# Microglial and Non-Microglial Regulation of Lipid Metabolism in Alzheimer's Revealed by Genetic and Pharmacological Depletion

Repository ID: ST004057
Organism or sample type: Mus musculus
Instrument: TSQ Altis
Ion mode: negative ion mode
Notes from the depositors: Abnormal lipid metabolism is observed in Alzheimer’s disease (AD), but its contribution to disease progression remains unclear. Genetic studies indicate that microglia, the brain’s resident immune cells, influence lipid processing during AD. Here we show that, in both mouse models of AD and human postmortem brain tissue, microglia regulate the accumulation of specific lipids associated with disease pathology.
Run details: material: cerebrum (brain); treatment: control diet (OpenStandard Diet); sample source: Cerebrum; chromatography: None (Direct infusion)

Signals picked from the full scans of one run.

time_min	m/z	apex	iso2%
0.36	603.5	5.2e4	-
0.36	668.4	5.2e4	-
0.36	982.1	4.9e4	-
0.36	853.5	4.8e4	-
0.36	960.3	3.4e4	-
0.36	935.3	3.4e4	-
0.36	605.1	3.3e4	-
0.36	908.6	2.9e4	-
0.36	951.3	2.7e4	-
0.37	601.3	7.4e4	-
0.37	805.0	5.2e4	-
0.37	879.5	5.2e4	-
0.37	746.1	5.1e4	-
0.37	624.2	5.0e4	-
0.37	802.9	4.7e4	-
0.37	641.9	4.5e4	-
0.37	619.3	4.5e4	-
0.37	677.7	4.4e4	-
0.37	775.9	4.4e4	-
0.37	843.7	4.3e4	-
0.37	655.8	4.1e4	-
0.37	716.9	3.9e4	-
0.37	652.0	3.5e4	-
0.37	997.8	3.2e4	-
0.37	990.0	3.2e4	-
0.37	847.9	3.1e4	-
0.37	665.3	3.0e4	-
0.37	907.7	2.6e4	-
0.37	976.8	1.5e4	-
0.39	644.7	6.9e4	-
0.39	683.7	6.8e4	-
0.39	685.9	6.5e4	-
0.39	659.9	5.9e4	-
0.39	620.8	5.8e4	-
0.39	625.7	5.6e4	-
0.39	731.9	5.6e4	-
0.39	616.7	5.5e4	-
0.39	870.7	4.6e4	-
0.39	738.2	4.4e4	-
0.39	963.7	3.8e4	-
0.39	932.7	3.4e4	-
0.39	918.7	3.3e4	-
0.39	943.1	3.2e4	-
0.40	888.4	7.5e4	-
0.40	648.8	6.8e4	-
0.40	627.7	6.3e4	-
0.40	692.0	5.8e4	-
0.40	712.7	5.7e4	-
0.40	628.4	5.5e4	-
0.40	706.5	5.4e4	-
0.40	629.7	5.0e4	-
0.40	948.6	4.9e4	-
0.40	640.7	4.6e4	-
0.40	958.3	4.4e4	-
0.40	654.3	4.2e4	-
0.40	955.0	3.6e4	-
0.40	793.0	3.5e4	-
0.40	912.0	3.4e4	-
0.40	901.0	3.4e4	-
0.40	972.2	3.2e4	-
0.41	645.7	6.0e4	-
0.41	656.7	5.1e4	-
0.41	883.4	5.0e4	-
0.41	665.7	4.9e4	-
0.41	801.1	4.5e4	-
0.41	983.4	4.5e4	-
0.41	720.0	4.3e4	-
0.41	777.3	4.1e4	-
0.41	891.2	3.8e4	-
0.41	975.8	3.5e4	-
0.41	992.7	3.2e4	-
0.41	616.3	3.1e4	-
0.43	919.4	6.5e4	-
0.43	632.4	6.1e4	-
0.43	608.9	5.5e4	-
0.43	647.6	5.4e4	-
0.43	649.5	5.3e4	-
0.43	743.7	4.8e4	-
0.43	692.9	4.7e4	-
0.43	763.7	4.4e4	-
0.43	621.5	4.3e4	-
0.43	898.5	4.2e4	-
0.43	652.4	4.1e4	-
0.43	908.2	3.9e4	-
0.43	899.5	3.9e4	-
0.43	981.0	3.5e4	-
0.43	945.3	3.0e4	-
0.43	957.6	3.0e4	-
0.43	974.2	2.3e4	-
0.44	725.4	8.3e4	-
0.44	812.3	6.6e4	-
0.44	722.2	6.3e4	-
0.44	667.7	6.3e4	-
0.44	937.9	5.7e4	-
0.44	628.9	5.4e4	-
0.44	685.3	5.4e4	-
0.44	962.4	5.0e4	-
0.44	935.7	4.7e4	-
0.44	653.5	4.6e4	-
0.44	671.5	4.6e4	-
